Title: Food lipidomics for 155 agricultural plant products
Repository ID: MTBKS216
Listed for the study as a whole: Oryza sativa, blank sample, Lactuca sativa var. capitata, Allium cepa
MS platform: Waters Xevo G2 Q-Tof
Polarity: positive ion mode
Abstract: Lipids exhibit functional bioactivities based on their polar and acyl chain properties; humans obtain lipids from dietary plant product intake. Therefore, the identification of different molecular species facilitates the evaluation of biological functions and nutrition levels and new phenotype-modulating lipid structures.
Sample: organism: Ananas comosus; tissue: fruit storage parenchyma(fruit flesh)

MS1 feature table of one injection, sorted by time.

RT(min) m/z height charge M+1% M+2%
3.68 190.959 9.4e2 - - -
3.68 614.157 9.1e2 1 58 15
3.68 392.274 8.6e2 - - -
3.68 690.503 3.9e2 - - -
3.68 801.611 3.4e2 - - -
3.68 935.588 2.9e2 - - -
3.68 663.491 2.7e2 - - -
3.68 599.507 5.0e2 - - -
3.68 399.329 3.1e2 - - -
3.68 759.523 2.9e2 - - -
3.69 728.537 8.0e2 - - -
3.69 726.493 7.2e2 - - -
3.69 923.583 5.3e2 - - -
3.69 978.669 4.8e2 - - -
3.69 419.312 4.4e2 - - -
3.69 569.437 4.0e2 - - -
3.69 129.103 3.8e2 - - -
3.69 730.530 2.8e2 - - -
3.69 977.560 6.6e2 - - -
3.69 789.543 4.1e2 - - -
3.69 847.546 3.9e2 - - -
3.70 918.604 7.4e2 - - -
3.70 209.085 2.8e2 - - -
3.71 854.565 7.8e2 - - -
3.71 959.652 4.9e2 - - -
3.71 941.421 3.6e2 - - -
3.72 1045.518 8.2e2 - - -
3.72 729.527 6.6e2 - - -
3.72 857.522 6.5e2 - - -
3.72 857.488 5.8e2 - - -
3.72 727.524 3.3e2 - - -
3.73 906.620 4.6e2 - - -
3.73 111.091 4.5e2 - - -
3.73 568.440 2.8e2 - - -
3.73 855.561 5.4e2 - - -
3.73 169.131 3.3e2 - - -
3.74 392.298 3.3e2 - - -
3.74 858.509 9.8e2 1 22 -
3.74 183.148 5.2e2 - - -
3.74 758.553 4.7e2 - - -
3.74 690.507 3.1e2 - - -
3.74 770.606 3.2e2 - - -
3.75 452.365 7.8e2 - - -
3.75 128.109 3.7e2 - - -
3.75 566.384 2.9e2 - - -
3.76 783.582 5.1e2 - - -
3.76 881.616 4.8e2 - - -
3.76 301.219 2.8e2 - - -
3.77 595.464 9.2e2 - - -
3.77 170.130 8.9e2 - - -
3.77 866.613 6.5e2 - - -
3.77 836.615 5.9e2 - - -
3.78 714.556 1.0e3 - - -
3.78 881.426 9.2e2 - - -
3.78 848.600 9.0e2 - - -
3.78 757.540 5.3e2 - - -
3.80 982.650 1.0e3 - - -
3.80 444.404 9.5e2 - - -
3.80 760.495 7.2e2 - - -
3.80 485.429 6.9e2 - - -
3.80 601.517 5.5e2 - - -
3.80 758.508 3.2e2 - - -
3.83 879.585 6.0e2 1 66 -
3.83 761.504 5.9e2 - - -
3.83 737.555 4.7e2 - - -
3.84 573.486 1.0e3 - - -
3.84 700.503 6.9e2 - - -
3.84 743.549 6.3e2 - - -
3.84 167.034 5.4e2 - - -
3.84 685.483 5.0e2 - - -
3.84 748.540 4.0e2 - - -
3.84 129.104 3.6e2 - - -
3.86 743.525 9.8e2 - - -
3.86 946.627 6.2e2 - - -
3.86 785.547 5.0e2 - - -
3.86 689.492 3.5e2 - - -
3.88 755.555 7.7e2 - - -
3.88 954.564 5.8e2 - - -
3.88 790.565 5.5e2 - - -
3.88 802.574 4.4e2 - - -
3.88 711.489 4.2e2 - - -
3.88 773.537 3.4e2 - - -
3.88 114.093 3.1e2 - - -
3.90 188.958 9.7e2 - - -
3.90 920.631 7.4e2 - - -
3.90 770.561 7.2e2 - - -
3.90 279.160 6.8e2 - - -
3.90 729.512 6.1e2 - - -
3.92 986.670 6.8e2 - - -
3.92 769.583 5.1e2 - - -
3.92 183.153 3.5e2 - - -
3.92 338.348 3.0e2 - - -
3.93 686.178 8.3e2 - - -
3.93 599.502 6.7e2 - - -
3.95 167.038 3.4e2 - - -
3.95 761.541 2.7e2 - - -
3.98 808.585 7.9e2 1 66 -
3.98 604.536 7.2e2 - - -
3.98 338.344 5.1e2 - - -
4.00 615.502 9.7e2 1 64 -
